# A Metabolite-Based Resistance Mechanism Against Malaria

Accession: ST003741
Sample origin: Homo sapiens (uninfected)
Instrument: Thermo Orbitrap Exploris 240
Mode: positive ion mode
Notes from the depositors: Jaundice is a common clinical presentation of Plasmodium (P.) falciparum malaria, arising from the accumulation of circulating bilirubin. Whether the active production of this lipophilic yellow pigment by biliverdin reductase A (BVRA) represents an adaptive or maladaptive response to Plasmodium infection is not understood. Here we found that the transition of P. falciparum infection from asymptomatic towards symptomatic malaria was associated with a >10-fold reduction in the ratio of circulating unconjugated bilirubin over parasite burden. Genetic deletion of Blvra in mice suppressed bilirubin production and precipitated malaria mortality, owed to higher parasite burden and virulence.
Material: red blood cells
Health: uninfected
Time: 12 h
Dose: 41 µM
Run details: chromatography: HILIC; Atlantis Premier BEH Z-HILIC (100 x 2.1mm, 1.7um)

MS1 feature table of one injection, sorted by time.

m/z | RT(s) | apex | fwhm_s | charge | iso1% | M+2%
802.3137 | 967 | 1.9e5 | 18 | - | - | -
758.6002 | 967 | 1.7e5 | 13 | - | - | -
896.7611 | 967 | 1.7e5 | 8 | - | - | -
889.1146 | 967 | 1.5e5 | 10 | - | - | -
844.7757 | 968 | 2.4e5 | 8 | - | - | -
896.4664 | 968 | 2.3e5 | 9 | - | - | -
794.1547 | 968 | 1.5e5 | 10 | - | - | -
755.1994 | 968 | 1.4e5 | 11 | - | - | -
88.5855 | 968 | 1.2e5 | 18 | - | - | -
167.1539 | 968 | 8.7e4 | 6 | - | - | -
885.5206 | 969 | 2.7e5 | 27 | - | - | -
843.1659 | 969 | 2.6e5 | 17 | - | - | -
890.1750 | 969 | 2.5e5 | 12 | - | - | -
799.8915 | 969 | 2.2e5 | 15 | - | - | -
799.8394 | 969 | 2.1e5 | 19 | - | - | -
858.1692 | 969 | 1.9e5 | 6 | - | - | -
888.5289 | 969 | 1.7e5 | 10 | - | - | -
428.0360 | 969 | 1.6e5 | 47 | - | - | -
896.8211 | 969 | 1.2e5 | 7 | - | - | -
98.9679 | 969 | 1.1e5 | 5 | - | - | -
757.6514 | 970 | 3.7e5 | 9 | - | - | -
838.2752 | 970 | 2.7e5 | 6 | 2 | 140 | -
796.6845 | 970 | 2.6e5 | 41 | - | - | -
846.4931 | 970 | 2.1e5 | 10 | - | - | -
845.9403 | 970 | 1.9e5 | 10 | - | - | -
847.6033 | 970 | 1.4e5 | 12 | - | - | -
136.0615 | 970 | 9.2e4 | 12 | - | - | -
796.4727 | 971 | 3.1e5 | 6 | - | - | -
756.6003 | 971 | 2.2e5 | 12 | - | - | -
895.5247 | 971 | 2.1e5 | 15 | - | - | -
839.1086 | 971 | 1.9e5 | 7 | - | - | -
893.7011 | 971 | 1.9e5 | 6 | - | - | -
758.5508 | 971 | 1.5e5 | 10 | - | - | -
688.4559 | 971 | 1.4e5 | 7 | - | - | -
885.4082 | 971 | 1.3e5 | 9 | - | - | -
98.9744 | 971 | 1.0e5 | 7 | - | - | -
203.2226 | 971 | 9.7e4 | 26 | - | - | -
843.3869 | 972 | 4.9e5 | 30 | - | - | -
794.7887 | 972 | 3.1e5 | 25 | 1 | 30 | -
800.2610 | 972 | 3.0e5 | 9 | - | - | -
805.6348 | 972 | 2.7e5 | 19 | - | - | -
798.9445 | 972 | 2.1e5 | 17 | - | - | -
893.7601 | 972 | 2.0e5 | 18 | - | - | -
795.6310 | 972 | 1.6e5 | 12 | - | - | -
847.7732 | 972 | 9.9e4 | 8 | - | - | -
723.1919 | 972 | 3.8e5 | 17 | - | - | -
795.9456 | 972 | 2.6e5 | 16 | - | - | -
805.7398 | 972 | 2.2e5 | 27 | - | - | -
794.2613 | 972 | 1.9e5 | 21 | - | - | -
756.4989 | 972 | 1.7e5 | 5 | - | - | -
845.7185 | 972 | 1.5e5 | 9 | - | - | -
721.4304 | 973 | 3.7e5 | 15 | - | - | -
838.2195 | 973 | 3.6e5 | 17 | - | - | -
758.6995 | 973 | 1.8e5 | 11 | - | - | -
802.3668 | 973 | 1.7e5 | 10 | - | - | -
839.7765 | 974 | 2.6e5 | 21 | - | - | -
894.4685 | 974 | 2.2e5 | 12 | - | - | -
805.6868 | 974 | 1.9e5 | 11 | - | - | -
795.0522 | 974 | 1.8e5 | 6 | - | - | -
754.1985 | 974 | 1.7e5 | 8 | - | - | -
837.0517 | 974 | 1.6e5 | 13 | - | - | -
892.5871 | 974 | 1.6e5 | 5 | - | - | -
837.4408 | 974 | 1.1e5 | 8 | - | - | -
799.1053 | 975 | 5.8e5 | 8 | - | - | -
889.7629 | 975 | 3.8e5 | 16 | - | - | -
842.1660 | 975 | 3.8e5 | 15 | - | - | -
796.5782 | 975 | 2.4e5 | 11 | - | - | -
795.3155 | 975 | 2.4e5 | 20 | - | - | -
688.5930 | 975 | 2.3e5 | 12 | - | - | -
843.0545 | 975 | 2.1e5 | 5 | - | - | -
886.4082 | 975 | 2.1e5 | 5 | - | - | -
721.5733 | 975 | 2.0e5 | 7 | - | - | -
892.8200 | 975 | 2.0e5 | 25 | - | - | -
896.3461 | 975 | 1.8e5 | 9 | - | - | -
802.2601 | 975 | 1.8e5 | 27 | - | - | -
805.8458 | 975 | 1.4e5 | 10 | - | - | -
896.5843 | 975 | 1.4e5 | 14 | - | - | -
801.7884 | 975 | 1.3e5 | 6 | - | - | -
897.9951 | 975 | 1.1e5 | 8 | - | - | -
721.2874 | 976 | 5.7e5 | 17 | - | - | -
794.6831 | 976 | 3.3e5 | 41 | - | - | -
887.9966 | 976 | 3.0e5 | 37 | - | - | -
882.4650 | 976 | 2.9e5 | 19 | - | - | -
885.4636 | 976 | 1.9e5 | 7 | - | - | -
838.3854 | 976 | 1.8e5 | 11 | - | - | -
794.4201 | 976 | 1.8e5 | 10 | - | - | -
794.3146 | 976 | 1.8e5 | 17 | - | - | -
760.1983 | 976 | 1.7e5 | 10 | - | - | -
888.6444 | 976 | 1.6e5 | 9 | - | - | -
889.2347 | 976 | 1.5e5 | 8 | - | - | -
797.8947 | 977 | 3.7e5 | 5 | 1 | 37 | -
850.3362 | 977 | 3.5e5 | 5 | - | - | -
893.9357 | 977 | 2.8e5 | 12 | - | - | -
758.4005 | 977 | 2.6e5 | 16 | - | - | -
795.8410 | 977 | 2.5e5 | 4 | - | - | -
843.1078 | 977 | 2.5e5 | 17 | - | - | -
794.9464 | 977 | 2.2e5 | 25 | - | - | -
836.3308 | 977 | 2.0e5 | 9 | - | - | -
850.1125 | 977 | 1.9e5 | 33 | - | - | -
793.2597 | 977 | 1.9e5 | 12 | - | - | -
794.6290 | 977 | 1.8e5 | 12 | - | - | -
798.7895 | 977 | 1.8e5 | 5 | - | - | -
79.0210 | 977 | 9.4e4 | 10 | - | - | -
887.2331 | 978 | 3.0e5 | 13 | - | - | -
837.9971 | 978 | 2.8e5 | 24 | 2 | 51 | -
894.4075 | 978 | 2.4e5 | 24 | - | - | -
889.1169 | 978 | 2.2e5 | 12 | - | - | -
837.3300 | 978 | 1.8e5 | 22 | - | - | -
832.2717 | 978 | 1.7e5 | 10 | - | - | -
888.4118 | 978 | 1.4e5 | 6 | - | - | -
837.6064 | 978 | 1.3e5 | 6 | - | - | -
838.6093 | 979 | 2.6e5 | 17 | - | - | -
844.0552 | 979 | 2.5e5 | 54 | - | - | -
758.3002 | 979 | 2.4e5 | 6 | - | - | -
794.9994 | 979 | 1.9e5 | 11 | - | - | -
850.2251 | 979 | 1.9e5 | 11 | - | - | -
794.1555 | 979 | 1.9e5 | 7 | - | - | -
839.1667 | 979 | 1.8e5 | 15 | - | - | -
802.5237 | 979 | 1.7e5 | 10 | - | - | -
794.3680 | 979 | 1.3e5 | 11 | - | - | -
805.5295 | 980 | 2.6e5 | 30 | - | - | -
892.8786 | 980 | 2.0e5 | 16 | - | - | -
847.0526 | 980 | 1.9e5 | 8 | - | - | -
762.1993 | 980 | 1.3e5 | 15 | - | - | -
98.9679 | 980 | 1.3e5 | 7 | - | - | -
721.1922 | 981 | 5.1e5 | 16 | - | - | -
723.3836 | 981 | 3.1e5 | 5 | - | - | -
888.4672 | 981 | 2.8e5 | 16 | - | - | -
794.5234 | 981 | 2.5e5 | 5 | - | - | -
838.5543 | 981 | 2.2e5 | 11 | - | - | -
858.2261 | 981 | 2.0e5 | 13 | - | - | -
832.4855 | 981 | 1.9e5 | 8 | - | - | -
839.2214 | 981 | 1.8e5 | 9 | 2 | 128 | -
892.4113 | 981 | 1.8e5 | 19 | - | - | -
839.3870 | 981 | 1.8e5 | 15 | 3 | 133 | -
882.4094 | 981 | 1.8e5 | 8 | - | - | -
896.4684 | 981 | 1.7e5 | 9 | - | - | -
886.2922 | 981 | 1.4e5 | 7 | - | - | -
754.4481 | 981 | 1.3e5 | 6 | - | - | -
858.2821 | 981 | 1.2e5 | 10 | - | - | -
838.1082 | 982 | 4.9e5 | 6 | - | - | -
800.1024 | 982 | 4.4e5 | 7 | - | - | -
796.1571 | 982 | 3.9e5 | 13 | - | - | -
795.5787 | 982 | 2.6e5 | 14 | - | - | -
792.3647 | 982 | 2.4e5 | 7 | - | - | -
896.2900 | 982 | 2.3e5 | 18 | - | - | -
845.8873 | 982 | 2.2e5 | 8 | - | - | -
714.8086 | 982 | 1.7e5 | 13 | - | - | -
894.1715 | 983 | 3.6e5 | 6 | - | - | -
887.3495 | 983 | 3.0e5 | 8 | - | - | -
797.7368 | 983 | 2.8e5 | 6 | - | - | -
793.9978 | 983 | 2.8e5 | 20 | - | - | -
757.7019 | 983 | 2.4e5 | 25 | - | - | -
890.1166 | 983 | 2.3e5 | 24 | - | - | -
799.8400 | 983 | 2.1e5 | 6 | - | - | -
882.3530 | 983 | 2.1e5 | 17 | - | - | -
890.2338 | 983 | 1.8e5 | 16 | - | - | -
845.6059 | 983 | 1.5e5 | 5 | - | - | -
210.1096 | 983 | 1.3e5 | 17 | - | - | -
800.0503 | 983 | 3.6e5 | 25 | - | - | -
723.3359 | 983 | 3.3e5 | 7 | - | - | -
888.9986 | 983 | 2.4e5 | 6 | - | - | -
843.2203 | 983 | 2.3e5 | 15 | - | - | -
885.4089 | 983 | 2.0e5 | 8 | - | - | -
760.2972 | 983 | 1.8e5 | 11 | - | - | -
843.0554 | 983 | 1.6e5 | 5 | - | - | -
757.8509 | 983 | 1.5e5 | 9 | 2 | 81 | -
838.8307 | 984 | 5.6e5 | 10 | - | - | -
840.6110 | 984 | 5.5e5 | 6 | - | - | -
723.1442 | 984 | 2.6e5 | 27 | 3 | 87 | -
799.8915 | 984 | 2.5e5 | 17 | - | - | -
887.5274 | 984 | 2.3e5 | 10 | - | - | -
795.5265 | 984 | 2.3e5 | 22 | - | - | -
757.7512 | 984 | 2.3e5 | 13 | - | - | -
837.3857 | 984 | 2.2e5 | 7 | - | - | -
839.2767 | 984 | 1.9e5 | 12 | - | - | -
836.4406 | 984 | 1.7e5 | 9 | - | - | -
88.5562 | 984 | 1.6e5 | 65 | - | - | -
887.7045 | 984 | 1.5e5 | 11 | - | - | -
798.8408 | 984 | 1.3e5 | 8 | - | - | -
88.5504 | 984 | 1.1e5 | 26 | - | - | -
840.4990 | 985 | 5.6e5 | 21 | - | - | -
892.9386 | 985 | 4.9e5 | 4 | - | - | -
839.6662 | 985 | 3.4e5 | 9 | - | - | -
839.1085 | 985 | 3.2e5 | 16 | - | - | -
889.5266 | 985 | 3.0e5 | 19 | - | - | -
885.6874 | 985 | 2.8e5 | 17 | - | - | -
882.5766 | 985 | 2.6e5 | 6 | - | - | -
802.3649 | 985 | 2.4e5 | 7 | - | - | -
837.4428 | 985 | 1.5e5 | 7 | - | - | -
144.9565 | 985 | 1.4e5 | 45 | - | - | -
794.8939 | 986 | 3.7e5 | 6 | - | - | -
892.5273 | 986 | 2.4e5 | 17 | - | - | -
800.6811 | 986 | 2.3e5 | 9 | - | - | -
88.5679 | 986 | 1.8e5 | 70 | - | - | -
723.5262 | 986 | 1.8e5 | 10 | - | - | -
887.2916 | 986 | 1.8e5 | 9 | - | - | -
802.5748 | 986 | 1.7e5 | 15 | - | - | -
896.1743 | 986 | 1.5e5 | 5 | - | - | -
842.2214 | 987 | 4.1e5 | 7 | - | - | -
796.5262 | 987 | 4.0e5 | 10 | - | - | -
799.9447 | 987 | 3.3e5 | 14 | - | - | -
805.6872 | 987 | 3.0e5 | 10 | - | - | -
797.7889 | 987 | 2.9e5 | 7 | - | - | -
840.7780 | 987 | 2.8e5 | 19 | - | - | -
759.1503 | 987 | 2.5e5 | 7 | - | - | -
755.0492 | 987 | 2.2e5 | 18 | - | - | -
888.9379 | 987 | 2.1e5 | 9 | - | - | -
838.3303 | 987 | 2.1e5 | 11 | - | - | -
837.4969 | 987 | 2.1e5 | 5 | - | - | -
802.5244 | 987 | 1.8e5 | 9 | - | - | -
759.8005 | 987 | 1.6e5 | 10 | - | - | -
794.5772 | 988 | 3.2e5 | 19 | - | - | -
893.6444 | 988 | 2.8e5 | 16 | - | - | -
882.2975 | 988 | 2.2e5 | 13 | - | - | -
837.2194 | 988 | 2.0e5 | 15 | - | - | -
885.7983 | 988 | 1.7e5 | 20 | - | - | -
892.5849 | 988 | 1.5e5 | 6 | - | - | -
798.6838 | 989 | 2.4e5 | 17 | - | - | -
755.9501 | 989 | 1.3e5 | 6 | - | - | -
762.2987 | 989 | 1.2e5 | 10 | - | - | -
841.9991 | 990 | 3.3e5 | 17 | - | - | -
894.4658 | 990 | 3.1e5 | 7 | - | - | -
721.4782 | 990 | 3.1e5 | 11 | - | - | -
888.0563 | 990 | 2.7e5 | 54 | - | - | -
797.6319 | 990 | 2.7e5 | 54 | - | - | -
893.8193 | 990 | 2.0e5 | 4 | - | - | -
755.0994 | 990 | 1.9e5 | 9 | - | - | -
836.0739 | 990 | 1.9e5 | 9 | - | - | -
889.4094 | 990 | 1.8e5 | 17 | - | - | -
847.2731 | 990 | 1.6e5 | 14 | - | - | -
794.1016 | 991 | 4.3e5 | 4 | - | - | -
760.3498 | 991 | 2.8e5 | 13 | - | - | -
801.3124 | 991 | 2.2e5 | 6 | - | - | -
895.2885 | 991 | 2.1e5 | 8 | - | - | -
896.5833 | 991 | 2.0e5 | 8 | - | - | -
755.2511 | 991 | 1.7e5 | 8 | - | - | -
714.6418 | 991 | 1.7e5 | 6 | - | - | -
888.4088 | 991 | 1.6e5 | 7 | - | - | -
760.1478 | 991 | 1.6e5 | 14 | - | - | -
128.0704 | 991 | 1.3e5 | 410 | - | - | -
721.2398 | 992 | 6.3e5 | 10 | - | - | -
839.9972 | 992 | 1.8e5 | 6 | - | - | -
886.5243 | 992 | 1.6e5 | 9 | - | - | -
803.3659 | 992 | 1.3e5 | 8 | - | - | -
800.6309 | 993 | 2.9e5 | 23 | - | - | -
802.4193 | 993 | 2.7e5 | 16 | - | - | -
721.0492 | 993 | 2.3e5 | 13 | - | - | -
794.2084 | 993 | 1.7e5 | 15 | - | - | -
895.5260 | 993 | 1.5e5 | 7 | - | - | -
846.6073 | 993 | 1.5e5 | 6 | - | - | -
840.9448 | 994 | 4.6e5 | 9 | - | - | -
838.2738 | 994 | 2.8e5 | 14 | - | - | -
779.8825 | 994 | 2.5e5 | 30 | - | - | -
756.3993 | 994 | 2.3e5 | 17 | - | - | -
885.5208 | 994 | 2.0e5 | 5 | 3 | 85 | -
885.4656 | 994 | 1.8e5 | 13 | - | - | -
892.8216 | 994 | 1.6e5 | 7 | - | - | -
846.4966 | 994 | 1.3e5 | 6 | - | - | -
842.2215 | 995 | 5.7e5 | 5 | - | - | -
813.1624 | 995 | 2.9e5 | 6 | - | - | -
885.7430 | 995 | 2.7e5 | 5 | - | - | -
756.6004 | 995 | 2.7e5 | 21 | - | - | -
795.9996 | 995 | 2.3e5 | 19 | - | - | -
839.0535 | 995 | 2.1e5 | 12 | 2 | 140 | -
794.6310 | 995 | 2.0e5 | 7 | - | - | -
837.1623 | 995 | 1.9e5 | 10 | - | - | -
882.6900 | 995 | 1.5e5 | 9 | - | - | -
756.9504 | 995 | 1.2e5 | 7 | - | - | -
798.5261 | 995 | 4.0e5 | 6 | - | - | -
228.1954 | 995 | 4.0e5 | 154 | - | - | -
800.4726 | 995 | 3.7e5 | 24 | - | - | -
798.9988 | 995 | 3.6e5 | 9 | - | - | -
840.1655 | 995 | 3.3e5 | 29 | - | - | -
805.7928 | 995 | 2.0e5 | 14 | - | - | -
885.9105 | 995 | 1.7e5 | 6 | - | - | -
760.5503 | 995 | 1.6e5 | 14 | - | - | -
795.2074 | 995 | 1.6e5 | 10 | - | - | -
721.1441 | 996 | 4.2e5 | 13 | - | - | -
90.0547 | 996 | 2.5e5 | 356 | - | - | -
887.4665 | 996 | 2.1e5 | 14 | - | - | -
793.9439 | 996 | 2.0e5 | 5 | - | - | -
839.2248 | 996 | 1.9e5 | 12 | 3 | 149 | -
849.3312 | 996 | 1.8e5 | 6 | - | - | -
850.6641 | 996 | 1.5e5 | 12 | - | - | -
721.5735 | 996 | 1.2e5 | 7 | - | - | -
840.8875 | 997 | 2.8e5 | 26 | - | - | -
889.1757 | 997 | 2.1e5 | 14 | - | - | -
794.1564 | 997 | 2.1e5 | 13 | - | - | -
802.3135 | 997 | 2.0e5 | 12 | - | - | -
885.6862 | 997 | 2.0e5 | 7 | - | - | -
836.1238 | 997 | 1.8e5 | 6 | - | - | -
891.4692 | 998 | 5.4e5 | 8 | - | - | -
759.6510 | 998 | 4.5e5 | 7 | - | - | -
842.9437 | 998 | 3.9e5 | 16 | - | - | -
850.3886 | 998 | 3.3e5 | 15 | - | - | -
844.1650 | 998 | 3.2e5 | 21 | - | - | -
779.3353 | 998 | 2.7e5 | 30 | - | - | -
760.6984 | 998 | 2.6e5 | 7 | - | - | -
798.6322 | 998 | 2.5e5 | 40 | - | - | -
758.1497 | 998 | 2.1e5 | 9 | - | - | -
849.7739 | 998 | 1.9e5 | 9 | - | - | -
805.5804 | 999 | 3.2e5 | 7 | - | - | -
800.3138 | 999 | 2.9e5 | 40 | - | - | -
887.4099 | 999 | 2.6e5 | 6 | - | - | -
801.5766 | 999 | 2.4e5 | 11 | - | - | -
892.9372 | 999 | 2.0e5 | 5 | - | - | -
795.9462 | 999 | 1.5e5 | 12 | - | - | -
891.7642 | 1000 | 5.1e5 | 6 | - | - | -
794.0505 | 1000 | 3.1e5 | 15 | - | - | -
840.1096 | 1000 | 2.9e5 | 34 | - | - | -
838.4418 | 1000 | 2.4e5 | 17 | - | - | -
894.9378 | 1000 | 2.4e5 | 9 | - | - | -
885.7968 | 1000 | 2.2e5 | 8 | - | - | -
805.6879 | 1000 | 2.1e5 | 20 | - | - | -
894.9947 | 1000 | 1.6e5 | 7 | - | - | -
758.5500 | 1001 | 5.0e5 | 12 | - | - | -
892.3507 | 1001 | 4.0e5 | 12 | - | - | -
758.7005 | 1001 | 4.0e5 | 16 | - | - | -
847.8275 | 1001 | 3.5e5 | 14 | - | - | -
844.1095 | 1001 | 3.0e5 | 37 | - | - | -
805.6348 | 1001 | 2.9e5 | 32 | - | - | -
800.8939 | 1001 | 2.6e5 | 14 | - | - | -
838.6077 | 1001 | 2.5e5 | 6 | - | - | -
847.0497 | 1001 | 2.4e5 | 9 | - | - | -
837.8861 | 1001 | 1.9e5 | 28 | - | - | -
837.2225 | 1001 | 1.9e5 | 5 | - | - | -
839.8859 | 1001 | 1.8e5 | 11 | 3 | 221 | -
128.0191 | 1002 | 6.3e5 | 8 | - | - | -
223.9887 | 1002 | 6.3e5 | 8 | - | - | -
758.4005 | 1002 | 6.0e5 | 15 | - | - | -
758.3501 | 1002 | 5.9e5 | 10 | - | - | -
846.2194 | 1002 | 5.8e5 | 5 | 1 | 34 | -
844.9976 | 1002 | 5.5e5 | 15 | - | - | -
892.2928 | 1002 | 5.2e5 | 17 | - | - | -
893.4086 | 1002 | 5.1e5 | 15 | - | - | -
894.6450 | 1002 | 4.6e5 | 7 | - | - | -
844.7752 | 1002 | 4.5e5 | 19 | 3 | 119 | -
847.5523 | 1002 | 4.5e5 | 10 | - | - | -
846.3864 | 1002 | 4.1e5 | 8 | - | - | -
892.4100 | 1002 | 3.9e5 | 11 | - | - | -
801.9443 | 1002 | 3.6e5 | 9 | - | - | -
893.7037 | 1002 | 3.5e5 | 12 | - | - | -
797.9993 | 1002 | 3.4e5 | 36 | - | - | -
805.4708 | 1002 | 2.9e5 | 16 | - | - | -
843.3313 | 1002 | 2.8e5 | 44 | - | - | -
192.0615 | 1002 | 2.8e5 | 7 | - | - | -
849.9395 | 1002 | 2.8e5 | 6 | 3 | 109 | -
803.6827 | 1002 | 2.8e5 | 9 | - | - | -
846.4408 | 1002 | 2.8e5 | 20 | 1 | 73 | -
799.7892 | 1002 | 2.5e5 | 13 | - | - | -
845.2194 | 1002 | 2.5e5 | 16 | - | - | -
804.1550 | 1002 | 2.5e5 | 10 | - | - | -
848.8845 | 1002 | 2.4e5 | 14 | - | - | -
423.9543 | 1002 | 2.4e5 | 7 | - | - | -
112.0060 | 1002 | 2.3e5 | 10 | - | - | -
94.0449 | 1002 | 2.3e5 | 7 | - | - | -
171.0431 | 1002 | 2.3e5 | 9 | - | - | -
146.0297 | 1002 | 2.1e5 | 6 | - | - | -
309.9741 | 1002 | 2.0e5 | 7 | - | - | -
848.9398 | 1002 | 2.0e5 | 10 | - | - | -
798.7867 | 1002 | 1.9e5 | 7 | - | - | -
82.5369 | 1002 | 1.8e5 | 4 | - | - | -
895.9949 | 1002 | 1.8e5 | 11 | - | - | -
123.0401 | 1002 | 1.7e5 | 6 | - | - | -
848.7729 | 1002 | 1.6e5 | 7 | - | - | -
896.0531 | 1002 | 1.6e5 | 8 | - | - | -
844.9427 | 1003 | 5.5e5 | 4 | - | - | -
841.7787 | 1003 | 5.4e5 | 6 | 2 | 105 | -
241.9993 | 1003 | 4.9e5 | 7 | - | - | -
846.2745 | 1003 | 4.7e5 | 7 | - | - | -
337.9690 | 1003 | 4.2e5 | 8 | - | - | -
845.1634 | 1003 | 3.8e5 | 12 | - | - | -
893.5845 | 1003 | 3.8e5 | 7 | - | - | -
760.4000 | 1003 | 3.7e5 | 7 | - | - | -
892.5286 | 1003 | 3.7e5 | 17 | - | - | -
759.7004 | 1003 | 3.6e5 | 14 | - | - | -
796.4740 | 1003 | 3.5e5 | 7 | - | - | -
851.2745 | 1003 | 3.3e5 | 4 | - | - | -
759.7508 | 1003 | 3.0e5 | 10 | - | - | -
758.6506 | 1003 | 2.8e5 | 17 | - | - | -
847.6067 | 1003 | 2.7e5 | 20 | - | - | -
849.9957 | 1003 | 2.7e5 | 6 | - | - | -
760.7498 | 1003 | 2.7e5 | 6 | - | - | -
893.6444 | 1003 | 2.6e5 | 14 | - | - | -
857.7697 | 1003 | 2.5e5 | 17 | - | - | -
887.3487 | 1003 | 2.2e5 | 19 | - | - | -
722.2392 | 1003 | 1.9e5 | 7 | - | - | -
765.3998 | 1003 | 1.9e5 | 12 | - | - | -
898.9946 | 1003 | 1.6e5 | 8 | - | - | -
225.9863 | 1003 | 1.6e5 | 6 | - | - | -
801.4687 | 1003 | 1.6e5 | 6 | - | - | -
378.9955 | 1003 | 1.4e5 | 6 | - | - | -
844.7200 | 1004 | 6.2e5 | 6 | - | - | -
843.9990 | 1004 | 5.6e5 | 9 | - | - | -
723.2871 | 1004 | 5.0e5 | 8 | - | - | -
894.5268 | 1004 | 4.8e5 | 12 | - | - | -
800.3659 | 1004 | 4.6e5 | 12 | - | - | -
760.4994 | 1004 | 4.4e5 | 14 | - | - | -
758.2494 | 1004 | 4.2e5 | 17 | 2 | 57 | -
